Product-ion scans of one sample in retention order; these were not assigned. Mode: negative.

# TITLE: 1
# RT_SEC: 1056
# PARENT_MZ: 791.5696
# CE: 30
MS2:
78.9587 / 12.8
140.0118 / 13.5
196.0377 / 11.2
224.0693 / 3.1
241.2175 / 12.0
242.2200 / 8.0
253.2160 / 9.2
254.2203 / 8.7
255.2323 / 25.2
256.2366 / 16.9
267.2332 / 53.8
268.2365 / 37.2
279.2317 / 3.0
281.2482 / 100.0
282.2521 / 67.3
286.2613 / 3.6
303.2319 / 3.6
304.2361 / 4.0
329.2480 / 57.5
330.2519 / 61.5
478.2930 / 8.2
731.5429 / 32.2
//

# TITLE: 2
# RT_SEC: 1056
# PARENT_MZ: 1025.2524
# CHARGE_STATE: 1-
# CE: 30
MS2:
91.0167 / 6.3
91.0219 / 42.1
149.0096 / 15.1
165.0407 / 100.0
223.0276 / 67.3
239.0588 / 12.7
362.3297 / 7.4
//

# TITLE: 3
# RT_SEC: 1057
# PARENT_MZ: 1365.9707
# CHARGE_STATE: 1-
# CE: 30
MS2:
59.9713 / 56.8
85.8806 / 60.6
308.0577 / 61.6
351.7424 / 62.0
630.4315 / 65.6
743.4126 / 100.0
927.1584 / 71.5
//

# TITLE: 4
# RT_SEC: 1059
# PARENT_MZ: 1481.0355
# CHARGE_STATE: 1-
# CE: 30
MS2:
67.0640 / 6.4
170.2157 / 6.8
191.9576 / 6.3
255.2325 / 39.3
279.2328 / 100.0
280.2365 / 15.0
281.2489 / 14.8
303.2324 / 31.3
358.3223 / 7.1
389.3863 / 6.9
403.8640 / 7.4
440.4230 / 6.3
467.4772 / 7.3
683.4352 / 7.0
714.5023 / 9.7
1119.1744 / 6.8
1142.3578 / 6.8
1333.8409 / 8.8
//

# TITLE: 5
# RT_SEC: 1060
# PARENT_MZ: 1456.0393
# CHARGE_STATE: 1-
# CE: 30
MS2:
118.0767 / 2.8
202.2096 / 3.5
255.2332 / 21.3
279.2326 / 100.0
280.2372 / 34.4
281.2482 / 28.1
282.2515 / 6.4
435.8088 / 3.7
714.5115 / 5.9
715.5156 / 5.5
735.8829 / 3.5
740.5201 / 4.8
//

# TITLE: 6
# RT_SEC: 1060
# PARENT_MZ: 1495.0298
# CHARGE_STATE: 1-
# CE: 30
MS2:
78.9590 / 10.1
95.8864 / 8.4
111.8431 / 9.2
125.0520 / 9.0
140.0115 / 15.3
153.2015 / 9.5
214.2405 / 10.1
283.2435 / 55.3
327.2322 / 100.0
328.2353 / 20.9
418.2736 / 17.5
436.2830 / 51.6
552.0645 / 12.2
707.6165 / 12.5
746.5181 / 93.1
747.5147 / 70.1
997.5420 / 11.3
1176.4683 / 12.3
//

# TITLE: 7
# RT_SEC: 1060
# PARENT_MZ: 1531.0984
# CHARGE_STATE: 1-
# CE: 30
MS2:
66.3527 / 21.4
74.8479 / 20.8
79.5121 / 21.9
88.7516 / 24.2
91.8050 / 37.9
91.8104 / 100.0
101.3700 / 24.9
193.2559 / 22.9
214.6133 / 28.3
241.0513 / 27.8
281.0942 / 24.8
283.2424 / 50.4
327.2328 / 39.3
364.4661 / 30.2
436.2828 / 31.5
441.2654 / 31.7
444.9287 / 27.4
747.5072 / 43.8
1153.3708 / 36.6
1190.9012 / 28.9
//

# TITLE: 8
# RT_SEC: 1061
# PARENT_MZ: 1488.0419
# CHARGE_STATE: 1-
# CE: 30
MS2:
78.9591 / 5.3
120.8816 / 4.0
140.0116 / 7.8
196.0381 / 6.8
255.2327 / 4.6
279.2328 / 100.0
279.2609 / 6.3
280.2361 / 20.4
281.2479 / 41.7
282.2512 / 6.5
283.2419 / 14.1
327.2001 / 3.5
327.2329 / 29.3
328.2365 / 4.9
436.2827 / 7.5
522.3863 / 4.9
740.5221 / 15.2
741.5248 / 5.7
746.5042 / 15.6
747.5166 / 6.3
1148.8964 / 4.1
1259.3070 / 4.2
//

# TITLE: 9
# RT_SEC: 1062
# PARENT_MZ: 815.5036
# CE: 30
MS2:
59.0135 / 10.5
62.0887 / 6.1
78.9588 / 46.3
140.0119 / 35.4
177.0778 / 7.1
229.1959 / 12.1
239.2385 / 10.5
283.2426 / 48.2
284.2431 / 12.1
327.2332 / 100.0
328.2361 / 60.5
359.9677 / 9.3
435.1095 / 8.4
436.2828 / 57.6
437.2859 / 28.1
747.5139 / 81.7
//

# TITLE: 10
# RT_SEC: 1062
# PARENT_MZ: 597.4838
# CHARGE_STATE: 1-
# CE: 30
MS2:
61.9880 / 100.0
//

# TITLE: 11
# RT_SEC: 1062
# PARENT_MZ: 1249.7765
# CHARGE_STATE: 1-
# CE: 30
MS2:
74.0245 / 77.8
87.0084 / 76.6
136.9335 / 45.1
279.2319 / 100.0
297.2831 / 47.7
306.0833 / 57.2
401.7542 / 51.8
410.9380 / 47.2
476.9321 / 47.8
570.4424 / 53.4
593.4672 / 48.7
862.6523 / 52.0
901.0772 / 60.1
1018.9324 / 55.0
//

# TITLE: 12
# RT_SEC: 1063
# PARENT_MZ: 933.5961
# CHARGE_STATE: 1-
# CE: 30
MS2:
57.0168 / 8.0
209.7807 / 9.5
213.2681 / 8.1
229.1963 / 12.1
283.2422 / 21.2
327.2323 / 85.4
341.1205 / 9.2
436.2834 / 32.8
549.2159 / 16.8
590.6257 / 11.3
636.7957 / 8.8
746.5153 / 100.0
//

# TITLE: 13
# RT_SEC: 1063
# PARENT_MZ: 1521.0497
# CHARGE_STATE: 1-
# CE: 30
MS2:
91.8072 / 37.2
96.4215 / 10.9
98.1568 / 11.9
114.9132 / 13.5
120.3396 / 13.2
130.3524 / 12.8
147.3959 / 10.4
177.1192 / 11.9
262.6684 / 11.5
279.2318 / 43.5
282.7732 / 11.7
283.2425 / 20.2
300.3477 / 12.7
327.2316 / 100.0
328.2368 / 15.7
674.3934 / 13.4
710.6216 / 14.2
747.5162 / 21.1
772.5221 / 14.5
773.5287 / 45.0
1091.9098 / 15.6
1252.3394 / 14.0
//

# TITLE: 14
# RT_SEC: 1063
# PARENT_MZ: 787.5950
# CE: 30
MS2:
62.9586 / 2.7
78.9589 / 99.0
96.9695 / 3.1
104.9439 / 3.1
118.9983 / 2.9
152.9957 / 64.1
168.0429 / 63.1
236.8340 / 3.1
279.2332 / 32.4
280.2361 / 25.0
281.2488 / 20.1
283.2644 / 100.0
284.2679 / 73.5
325.2120 / 3.5
327.2338 / 3.9
415.2205 / 3.7
419.2559 / 14.6
420.2598 / 17.7
437.2640 / 4.3
700.4994 / 31.5
727.4626 / 3.6
727.5768 / 70.3
//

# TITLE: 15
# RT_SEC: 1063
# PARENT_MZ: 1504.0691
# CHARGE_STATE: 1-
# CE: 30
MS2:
54.9028 / 10.0
56.3979 / 9.5
56.4101 / 10.7
57.5259 / 9.5
64.2982 / 8.7
71.9279 / 10.9
76.1775 / 9.8
78.4543 / 10.2
91.8066 / 100.0
113.6781 / 11.2
249.3535 / 13.2
327.2328 / 24.4
436.2828 / 19.8
500.1094 / 12.2
577.2993 / 13.7
724.5432 / 12.3
746.5116 / 16.3
749.1659 / 14.8
896.1318 / 16.6
//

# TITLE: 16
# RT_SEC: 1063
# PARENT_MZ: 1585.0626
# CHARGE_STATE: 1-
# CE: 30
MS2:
52.4087 / 2.8
66.5899 / 3.9
67.3466 / 3.3
78.9589 / 22.5
80.6433 / 3.1
114.2990 / 3.8
152.9956 / 53.1
161.8437 / 3.8
195.6472 / 4.2
283.2642 / 100.0
284.2670 / 26.1
299.7711 / 3.9
329.2485 / 4.6
381.1918 / 4.7
419.2544 / 21.2
420.2630 / 5.2
437.2656 / 8.4
540.6927 / 4.6
749.5092 / 7.5
750.5128 / 7.5
836.5341 / 8.3
1179.1388 / 4.8
//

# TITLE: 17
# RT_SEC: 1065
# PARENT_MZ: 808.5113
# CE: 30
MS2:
78.9591 / 2.7
140.0116 / 6.9
279.2327 / 100.0
279.2640 / 2.3
280.9108 / 2.2
281.2483 / 45.6
323.1923 / 2.4
584.1212 / 2.1
619.2174 / 2.1
740.5234 / 24.5
//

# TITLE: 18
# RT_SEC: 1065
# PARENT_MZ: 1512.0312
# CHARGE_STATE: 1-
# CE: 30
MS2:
51.4782 / 11.5
52.2224 / 12.0
61.9610 / 14.9
62.8901 / 12.8
66.1549 / 13.0
68.2724 / 14.4
73.2515 / 14.4
75.8564 / 15.1
131.4815 / 15.2
136.1054 / 15.6
176.0754 / 17.1
196.0377 / 22.7
199.3209 / 15.0
281.2489 / 85.1
283.2412 / 25.1
303.2324 / 100.0
327.2329 / 67.4
360.7711 / 16.6
526.2100 / 18.0
746.5067 / 19.8
764.5199 / 24.3
//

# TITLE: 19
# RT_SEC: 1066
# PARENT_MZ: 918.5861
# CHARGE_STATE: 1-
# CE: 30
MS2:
78.9590 / 11.8
134.9852 / 2.3
152.9957 / 35.7
283.2643 / 100.0
324.0854 / 4.8
327.2323 / 9.6
335.2585 / 2.2
401.2255 / 2.3
419.2550 / 13.1
569.7853 / 2.4
583.7063 / 2.3
918.5859 / 14.1
//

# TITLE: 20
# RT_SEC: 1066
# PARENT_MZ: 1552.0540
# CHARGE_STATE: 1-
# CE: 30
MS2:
56.5745 / 11.3
66.6268 / 10.7
69.6444 / 10.7
70.2617 / 9.4
78.9591 / 18.1
90.0169 / 10.1
91.8103 / 57.2
152.9960 / 28.8
219.6340 / 13.4
243.3405 / 13.1
283.2639 / 100.0
344.3224 / 13.0
419.2567 / 16.5
457.8887 / 12.1
478.8635 / 13.2
534.8558 / 15.4
785.2598 / 13.5
909.2659 / 14.0
1115.6467 / 19.6
1213.7614 / 14.0
1438.5275 / 14.0
//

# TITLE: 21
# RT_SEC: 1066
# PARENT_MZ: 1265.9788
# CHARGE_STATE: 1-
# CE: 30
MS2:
137.0749 / 90.6
402.1990 / 80.6
417.0095 / 87.3
510.1519 / 100.0
1006.4425 / 94.4
//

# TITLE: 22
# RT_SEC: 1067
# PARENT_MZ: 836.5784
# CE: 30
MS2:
78.9589 / 19.2
96.9695 / 3.6
152.9957 / 44.2
283.2641 / 100.0
284.2677 / 3.0
285.2588 / 2.5
329.2485 / 11.4
419.2566 / 21.0
437.2671 / 8.3
465.2407 / 2.7
749.5125 / 17.0
//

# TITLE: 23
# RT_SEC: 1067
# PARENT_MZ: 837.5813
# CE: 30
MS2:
78.9589 / 30.5
96.9694 / 5.0
134.9851 / 2.3
152.9957 / 61.5
153.9985 / 4.9
283.2641 / 100.0
284.2675 / 63.8
329.2486 / 9.3
330.2527 / 8.3
419.2565 / 18.3
420.2598 / 14.3
437.2668 / 6.7
438.2693 / 5.0
465.2428 / 2.2
749.5068 / 2.3
750.5159 / 26.0
//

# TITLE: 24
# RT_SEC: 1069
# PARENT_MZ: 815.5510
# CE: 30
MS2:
78.9589 / 55.2
140.0115 / 14.8
152.9954 / 64.8
269.2478 / 13.7
279.2331 / 40.6
283.2390 / 15.7
283.2650 / 33.8
284.2414 / 12.4
284.2702 / 58.1
285.2705 / 29.2
286.2726 / 12.4
304.2363 / 13.0
305.2466 / 11.0
306.2515 / 31.8
307.2554 / 14.6
327.2325 / 64.6
328.2367 / 62.9
436.2802 / 17.6
437.2855 / 26.5
728.5165 / 11.8
747.5167 / 100.0
755.5589 / 10.7
//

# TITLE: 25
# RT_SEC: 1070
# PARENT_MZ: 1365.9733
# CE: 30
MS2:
96.9552 / 78.5
111.8714 / 79.9
621.7466 / 100.0
744.7444 / 89.4
//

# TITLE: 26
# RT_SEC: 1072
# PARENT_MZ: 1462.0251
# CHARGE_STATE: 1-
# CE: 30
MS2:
255.2331 / 47.5
279.2324 / 100.0
306.9525 / 13.5
327.2329 / 18.8
408.4047 / 12.4
1079.6559 / 13.9
//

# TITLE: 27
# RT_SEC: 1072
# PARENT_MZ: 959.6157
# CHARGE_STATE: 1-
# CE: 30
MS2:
52.9162 / 11.7
54.8986 / 8.3
198.9255 / 12.2
221.9478 / 12.5
222.7428 / 12.1
224.2343 / 13.8
258.3080 / 14.5
283.2412 / 22.1
327.2342 / 100.0
772.5237 / 47.0
//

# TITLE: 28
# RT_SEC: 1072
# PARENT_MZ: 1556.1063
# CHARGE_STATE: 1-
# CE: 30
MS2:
54.3859 / 10.0
68.7761 / 10.5
74.0187 / 12.9
91.8078 / 100.0
94.8917 / 10.3
102.2777 / 10.5
102.5301 / 12.9
103.0592 / 10.9
110.7742 / 11.7
196.0382 / 13.6
233.6240 / 11.9
327.2321 / 72.2
471.4533 / 17.1
508.2672 / 12.0
520.9293 / 12.5
738.1111 / 15.0
1220.7019 / 20.3
//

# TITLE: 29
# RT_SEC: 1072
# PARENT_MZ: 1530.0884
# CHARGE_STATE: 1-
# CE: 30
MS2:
58.5541 / 37.7
62.4534 / 42.8
80.0242 / 40.6
95.7185 / 40.5
134.3528 / 45.0
233.5193 / 42.8
237.0371 / 53.0
246.8237 / 44.4
270.0864 / 50.1
278.7565 / 43.5
327.2328 / 100.0
345.6542 / 45.4
446.8487 / 51.7
463.2568 / 46.5
549.8669 / 53.8
581.6936 / 53.0
//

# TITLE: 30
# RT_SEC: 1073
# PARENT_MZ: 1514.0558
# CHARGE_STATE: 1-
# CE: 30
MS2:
78.9589 / 7.3
91.8050 / 25.8
91.8112 / 12.1
140.0110 / 7.4
147.3236 / 5.1
153.5695 / 5.2
196.0387 / 9.1
279.2331 / 100.0
280.2358 / 21.5
281.2482 / 48.8
282.2511 / 11.2
283.2436 / 28.4
301.5010 / 5.7
327.2318 / 54.8
328.2361 / 9.1
462.2978 / 11.0
463.3020 / 6.5
740.5189 / 8.7
741.5214 / 22.7
772.5265 / 6.9
773.5304 / 11.6
1009.0192 / 6.1
//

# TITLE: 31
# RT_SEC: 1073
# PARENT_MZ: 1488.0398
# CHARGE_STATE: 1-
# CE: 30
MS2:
78.9588 / 4.9
94.9209 / 5.0
140.0117 / 7.9
255.2335 / 6.8
279.2328 / 100.0
281.2483 / 27.6
283.2430 / 25.4
327.2322 / 29.7
436.2831 / 16.2
673.0992 / 6.0
714.5133 / 6.2
740.5168 / 7.4
746.5078 / 27.5
772.5254 / 9.2
901.2393 / 7.3
1009.5360 / 5.3
//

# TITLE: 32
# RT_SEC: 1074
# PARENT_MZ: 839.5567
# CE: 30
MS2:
59.0134 / 10.5
78.9589 / 38.9
152.9957 / 25.4
168.0430 / 6.9
259.2425 / 10.4
283.2648 / 21.2
284.2674 / 25.4
285.2694 / 15.3
286.2625 / 3.8
303.2329 / 100.0
304.2363 / 47.1
329.2484 / 99.2
330.2520 / 69.2
333.2800 / 7.8
448.3202 / 3.9
466.3289 / 18.4
467.3339 / 15.0
474.3353 / 3.9
492.3464 / 19.9
493.3499 / 11.3
778.5714 / 22.2
779.5786 / 87.3
//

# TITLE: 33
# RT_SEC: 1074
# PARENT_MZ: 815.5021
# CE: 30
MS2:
78.9589 / 31.0
80.0497 / 3.8
152.9960 / 30.6
166.1940 / 4.3
269.2483 / 28.4
279.2332 / 100.0
283.2668 / 28.3
284.2695 / 33.8
285.2704 / 19.0
303.2315 / 9.3
304.2368 / 32.3
305.2426 / 18.3
306.2518 / 9.6
327.2326 / 19.4
328.2372 / 8.7
420.2586 / 5.7
728.5165 / 8.3
747.5129 / 22.0
754.5627 / 9.2
755.5677 / 6.6
756.5539 / 16.9
801.2319 / 4.9
//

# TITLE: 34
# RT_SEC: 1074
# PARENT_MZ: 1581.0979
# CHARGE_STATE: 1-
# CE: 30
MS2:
64.7073 / 11.0
78.0446 / 9.3
78.9590 / 13.4
84.4272 / 10.5
85.8706 / 12.4
101.0170 / 10.8
140.0120 / 10.8
167.7122 / 10.2
182.2208 / 11.3
187.9660 / 9.8
206.7131 / 12.2
223.1945 / 10.2
283.2431 / 51.1
327.2332 / 100.0
354.7320 / 10.5
436.2807 / 20.5
599.9479 / 10.5
683.9979 / 14.2
746.5120 / 46.6
747.5021 / 18.4
996.7398 / 14.7
1389.7325 / 13.8
//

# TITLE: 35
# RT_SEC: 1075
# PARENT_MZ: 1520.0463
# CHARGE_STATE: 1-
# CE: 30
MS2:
78.9588 / 9.9
91.8061 / 25.2
91.8110 / 16.1
170.8405 / 9.7
196.0363 / 14.1
283.2422 / 41.0
299.8833 / 10.5
327.2328 / 100.0
328.2380 / 17.3
328.6458 / 10.5
348.6886 / 9.4
436.2823 / 10.6
462.2962 / 33.0
469.4212 / 9.8
477.5392 / 9.8
736.6427 / 10.5
744.0356 / 10.4
746.5052 / 33.2
747.5142 / 14.0
772.5171 / 18.7
1181.4099 / 9.7
1448.3467 / 11.1
//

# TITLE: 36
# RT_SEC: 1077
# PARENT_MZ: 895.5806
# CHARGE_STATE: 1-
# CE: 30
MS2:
61.9880 / 100.0
112.9853 / 2.4
283.2654 / 2.8
462.7594 / 2.0
624.8422 / 2.3
676.1581 / 2.2
//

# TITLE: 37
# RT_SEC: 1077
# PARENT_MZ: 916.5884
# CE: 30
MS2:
78.9590 / 48.5
87.8844 / 11.2
108.0655 / 13.1
152.9961 / 52.1
162.9077 / 12.8
223.0012 / 22.6
241.0122 / 71.0
242.0149 / 17.7
243.0168 / 15.8
258.0076 / 14.1
283.2642 / 61.3
284.2684 / 100.0
285.2705 / 30.6
331.2649 / 22.4
332.2683 / 52.6
333.2694 / 22.9
363.7822 / 14.9
368.8043 / 14.5
656.0037 / 14.3
657.9958 / 15.1
856.6263 / 15.2
916.5834 / 62.6
//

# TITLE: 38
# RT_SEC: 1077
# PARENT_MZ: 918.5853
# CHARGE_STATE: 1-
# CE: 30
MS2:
78.9590 / 7.7
152.9962 / 29.8
283.2643 / 100.0
332.1022 / 4.6
377.1610 / 5.4
419.2565 / 10.0
909.7643 / 4.8
918.5818 / 9.0
//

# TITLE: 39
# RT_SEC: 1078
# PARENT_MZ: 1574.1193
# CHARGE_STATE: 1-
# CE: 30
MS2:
56.7648 / 3.2
61.4270 / 3.4
72.7040 / 3.3
79.7477 / 3.3
86.9264 / 3.4
91.8068 / 7.3
100.1848 / 3.2
129.4099 / 3.3
129.7741 / 3.4
136.8140 / 4.1
140.0120 / 4.0
164.2225 / 3.8
195.3442 / 4.1
279.2332 / 100.0
280.2354 / 25.4
281.2484 / 43.9
286.9221 / 4.4
349.6305 / 3.7
604.9692 / 3.9
702.7983 / 4.3
740.5208 / 15.9
741.5290 / 8.0
//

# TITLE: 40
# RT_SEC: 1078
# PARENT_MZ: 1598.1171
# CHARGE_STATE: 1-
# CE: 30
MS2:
58.2459 / 5.2
78.9590 / 7.4
91.8046 / 7.2
91.8094 / 13.8
140.0121 / 13.5
155.0231 / 7.4
166.6976 / 7.6
196.0369 / 9.1
255.2330 / 100.0
283.2641 / 36.9
285.2570 / 12.9
301.2172 / 17.7
303.2314 / 10.3
329.2493 / 80.1
330.2523 / 32.2
764.5192 / 44.6
765.5194 / 31.6
968.5386 / 9.1
//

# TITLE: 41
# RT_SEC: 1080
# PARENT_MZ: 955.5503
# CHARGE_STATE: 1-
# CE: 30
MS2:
83.9090 / 11.9
124.9120 / 12.4
141.0763 / 11.0
152.9958 / 19.4
241.0121 / 67.4
269.1878 / 11.7
283.2638 / 100.0
305.2487 / 77.7
447.4110 / 12.9
503.8912 / 13.3
870.9938 / 13.7
887.5559 / 52.0
//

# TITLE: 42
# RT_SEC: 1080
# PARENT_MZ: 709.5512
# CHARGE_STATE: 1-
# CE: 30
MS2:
140.0119 / 2.4
196.0386 / 2.2
241.2170 / 43.6
288.2924 / 100.0
709.5529 / 13.0
//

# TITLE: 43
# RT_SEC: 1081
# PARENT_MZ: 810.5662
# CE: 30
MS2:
51.0749 / 4.4
53.0434 / 5.0
65.9423 / 6.3
78.9590 / 13.9
83.9259 / 6.1
152.9953 / 46.3
154.9954 / 5.8
259.2422 / 10.0
283.2639 / 100.0
303.2324 / 74.2
410.1160 / 6.8
419.2561 / 29.9
464.3146 / 10.5
565.3848 / 7.5
723.4977 / 13.9
750.5404 / 25.3
//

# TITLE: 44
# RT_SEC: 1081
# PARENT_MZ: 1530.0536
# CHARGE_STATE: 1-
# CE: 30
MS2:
51.5280 / 30.4
52.1038 / 37.1
55.4019 / 33.1
58.9504 / 34.2
73.6611 / 40.8
83.7268 / 35.2
88.5505 / 39.8
91.8080 / 100.0
114.1406 / 46.4
132.4229 / 43.3
255.2325 / 95.3
330.8617 / 42.5
349.6534 / 46.0
379.7063 / 49.4
420.7067 / 42.7
601.9215 / 45.1
700.6057 / 58.1
936.1545 / 61.3
//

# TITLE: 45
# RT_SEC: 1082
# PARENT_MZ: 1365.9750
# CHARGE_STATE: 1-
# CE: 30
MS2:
96.9513 / 80.8
135.9239 / 100.0
452.1045 / 94.0
477.2787 / 95.4
//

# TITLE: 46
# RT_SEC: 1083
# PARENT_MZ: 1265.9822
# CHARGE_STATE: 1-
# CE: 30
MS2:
52.9852 / 59.7
71.9534 / 65.8
77.9283 / 57.7
161.0118 / 83.5
451.5539 / 78.7
750.7050 / 100.0
987.8339 / 89.0
//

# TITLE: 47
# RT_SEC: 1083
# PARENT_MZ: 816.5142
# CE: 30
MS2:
78.9591 / 3.7
168.0434 / 3.6
224.0692 / 2.4
265.2172 / 2.4
269.2484 / 34.8
279.2328 / 100.0
281.2481 / 5.5
355.2637 / 2.7
494.3236 / 2.5
756.5543 / 23.8
//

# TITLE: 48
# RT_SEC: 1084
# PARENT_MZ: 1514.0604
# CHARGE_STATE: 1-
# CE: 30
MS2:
57.4685 / 33.8
91.6304 / 38.7
108.5525 / 41.0
117.5270 / 37.3
214.0737 / 42.6
235.9266 / 42.3
255.2337 / 75.7
265.8624 / 38.1
327.2344 / 47.5
329.2492 / 100.0
470.5037 / 48.5
707.9634 / 47.7
709.7572 / 47.6
758.3221 / 63.7
1080.1342 / 48.4
1296.1770 / 54.8
//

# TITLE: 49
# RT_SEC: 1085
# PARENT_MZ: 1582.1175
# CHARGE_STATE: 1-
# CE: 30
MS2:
55.6790 / 7.1
59.0135 / 11.8
59.6690 / 7.3
71.5768 / 7.5
75.4304 / 7.5
91.8068 / 18.0
165.5602 / 7.5
217.4054 / 8.9
229.1965 / 9.8
281.2480 / 10.8
283.2426 / 53.7
327.2324 / 100.0
420.2885 / 10.0
438.2992 / 48.3
541.1337 / 10.7
748.5300 / 77.5
790.2937 / 9.2
803.9731 / 9.5
899.0588 / 9.9
939.9955 / 13.0
//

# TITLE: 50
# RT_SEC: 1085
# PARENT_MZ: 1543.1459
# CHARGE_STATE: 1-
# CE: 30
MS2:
61.0999 / 4.5
80.9062 / 4.5
91.8055 / 10.2
91.8114 / 9.7
128.5153 / 5.8
149.2921 / 5.2
149.3052 / 5.0
215.1891 / 4.7
241.2178 / 50.8
258.5439 / 6.1
288.2921 / 100.0
319.9158 / 7.0
452.3707 / 6.0
501.9780 / 5.5
609.3835 / 8.0
709.5480 / 19.1
715.7126 / 5.7
931.1380 / 5.7
1461.7239 / 6.6
//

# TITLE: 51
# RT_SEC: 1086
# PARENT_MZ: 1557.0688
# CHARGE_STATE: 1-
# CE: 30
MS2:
55.0152 / 16.7
55.0862 / 19.9
65.5231 / 18.1
82.2660 / 19.2
83.7733 / 19.7
91.8081 / 100.0
106.5922 / 20.8
108.5507 / 23.1
255.2324 / 27.1
281.2489 / 47.8
326.3372 / 23.7
329.2484 / 35.2
366.0192 / 21.9
430.8884 / 20.5
442.2085 / 20.7
512.7705 / 30.6
558.2952 / 24.4
806.5936 / 25.4
1101.2947 / 25.1
//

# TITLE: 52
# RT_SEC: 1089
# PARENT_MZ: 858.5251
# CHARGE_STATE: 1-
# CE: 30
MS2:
140.0112 / 10.7
281.2484 / 100.0
285.2593 / 12.2
329.2484 / 87.6
433.6511 / 9.1
484.5492 / 8.9
790.5316 / 41.6
//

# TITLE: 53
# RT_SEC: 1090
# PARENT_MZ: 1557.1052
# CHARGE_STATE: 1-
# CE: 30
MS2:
51.3125 / 5.1
59.0132 / 5.3
61.2927 / 5.1
78.9591 / 7.3
91.8088 / 22.8
101.1531 / 6.2
162.5530 / 5.7
255.2334 / 7.8
281.2487 / 7.3
289.2950 / 6.0
303.2332 / 100.0
304.2364 / 34.8
436.2832 / 11.3
530.9166 / 5.8
612.8137 / 6.8
722.5076 / 24.1
783.9944 / 6.1
844.5336 / 6.0
946.8199 / 6.4
993.5734 / 6.2
1300.1553 / 7.0
//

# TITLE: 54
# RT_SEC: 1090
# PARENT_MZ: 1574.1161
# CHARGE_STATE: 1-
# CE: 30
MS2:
91.8077 / 100.0
119.8581 / 20.4
161.8478 / 22.6
171.7780 / 20.0
179.9541 / 19.2
255.2315 / 31.2
264.8839 / 23.6
266.1541 / 24.4
279.2317 / 31.4
281.2484 / 26.1
305.2485 / 90.5
620.1042 / 26.7
658.1821 / 25.6
760.7186 / 29.0
996.7286 / 31.7
1356.6124 / 29.1
1553.8811 / 28.2
//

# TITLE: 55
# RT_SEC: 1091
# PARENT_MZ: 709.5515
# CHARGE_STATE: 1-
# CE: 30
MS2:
78.9587 / 2.4
140.0118 / 3.6
241.2172 / 36.3
287.2865 / 2.2
288.2924 / 100.0
438.2607 / 2.5
709.5516 / 12.9
//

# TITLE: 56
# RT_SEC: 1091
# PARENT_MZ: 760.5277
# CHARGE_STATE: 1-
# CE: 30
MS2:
53.0794 / 8.2
72.9928 / 7.6
78.9590 / 21.3
170.8534 / 8.7
196.0376 / 12.9
196.0814 / 8.3
283.2423 / 31.1
285.2600 / 11.1
327.2321 / 100.0
410.9463 / 9.7
432.2879 / 12.1
450.2978 / 57.5
760.5232 / 54.2
//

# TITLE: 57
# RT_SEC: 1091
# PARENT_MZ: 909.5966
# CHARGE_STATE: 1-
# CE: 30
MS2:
59.0135 / 5.6
78.9589 / 5.5
96.9984 / 4.7
110.0402 / 5.2
146.9605 / 7.7
174.9565 / 6.1
259.2429 / 7.3
285.2472 / 6.3
291.9394 / 5.7
301.9311 / 6.5
303.2333 / 100.0
436.2819 / 26.0
637.6607 / 6.2
722.5117 / 38.3
841.8121 / 6.7
//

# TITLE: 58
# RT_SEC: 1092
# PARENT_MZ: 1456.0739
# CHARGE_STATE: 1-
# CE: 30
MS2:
59.0135 / 3.1
78.9590 / 10.3
140.0117 / 4.6
180.0478 / 2.7
196.0379 / 4.2
259.2435 / 10.7
303.2330 / 100.0
304.2365 / 34.8
418.2717 / 3.9
419.5068 / 3.1
436.2838 / 15.3
437.2837 / 4.6
462.7850 / 2.8
722.5138 / 32.7
723.5096 / 20.3
1161.6174 / 4.0
1324.9214 / 3.3
//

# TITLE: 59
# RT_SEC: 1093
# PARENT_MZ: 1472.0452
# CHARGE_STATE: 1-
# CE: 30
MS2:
134.9382 / 5.8
196.0378 / 9.3
303.2321 / 100.0
329.2475 / 38.7
436.2839 / 20.2
609.7246 / 6.8
722.5109 / 25.7
748.5229 / 24.2
947.8495 / 6.7
//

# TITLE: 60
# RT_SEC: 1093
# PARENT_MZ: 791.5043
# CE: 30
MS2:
59.0134 / 9.2
78.9589 / 14.8
140.0117 / 17.8
196.0378 / 13.2
231.2110 / 6.4
281.2485 / 100.0
282.2517 / 52.4
283.2639 / 9.3
284.2682 / 2.0
285.2588 / 22.2
286.2612 / 14.5
303.2334 / 8.4
304.2365 / 8.6
327.2340 / 5.3
329.2484 / 72.3
330.2520 / 54.3
478.2921 / 9.8
479.2964 / 7.3
723.5084 / 6.8
//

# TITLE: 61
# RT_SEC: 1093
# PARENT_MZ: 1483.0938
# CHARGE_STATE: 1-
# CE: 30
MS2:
78.9588 / 4.0
119.0041 / 3.7
128.8681 / 4.5
130.0888 / 4.0
196.0372 / 6.7
259.2425 / 7.7
260.2484 / 4.5
303.2328 / 100.0
304.2369 / 34.3
329.2492 / 29.5
330.2513 / 5.5
436.2805 / 9.0
649.8833 / 4.9
722.5007 / 8.2
723.5152 / 6.3
748.5248 / 6.1
749.5259 / 5.5
854.3057 / 5.8
1028.0273 / 6.1
1035.3955 / 5.3
//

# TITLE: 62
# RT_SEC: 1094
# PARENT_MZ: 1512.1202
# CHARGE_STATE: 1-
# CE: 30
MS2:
91.8051 / 2.7
91.8100 / 2.7
168.0430 / 3.9
255.2328 / 100.0
303.2309 / 3.2
718.5371 / 21.8
775.7568 / 2.4
889.6761 / 2.0
930.8058 / 2.3
934.4483 / 2.1
1159.0614 / 2.1
//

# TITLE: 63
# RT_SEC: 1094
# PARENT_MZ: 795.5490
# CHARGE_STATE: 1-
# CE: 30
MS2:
61.9880 / 100.0
255.2321 / 24.3
256.2367 / 4.4
281.2491 / 33.7
282.2521 / 15.1
411.8708 / 2.3
466.3745 / 2.2
489.4106 / 2.4
564.8761 / 2.3
611.9778 / 2.3
744.5491 / 2.9
745.5582 / 12.5
//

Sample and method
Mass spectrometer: Thermo Q Exactive Orbitrap
Study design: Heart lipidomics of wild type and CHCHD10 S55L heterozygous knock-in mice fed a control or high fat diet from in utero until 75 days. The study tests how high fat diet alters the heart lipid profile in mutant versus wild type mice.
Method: negative mode
Run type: pooled QC
Sample: material: Heart; sample source: Heart; chromatography: Reversed phase; Imtakt Cadenza CD-C18 (150 x 2.1mm, 3um)
Dataset: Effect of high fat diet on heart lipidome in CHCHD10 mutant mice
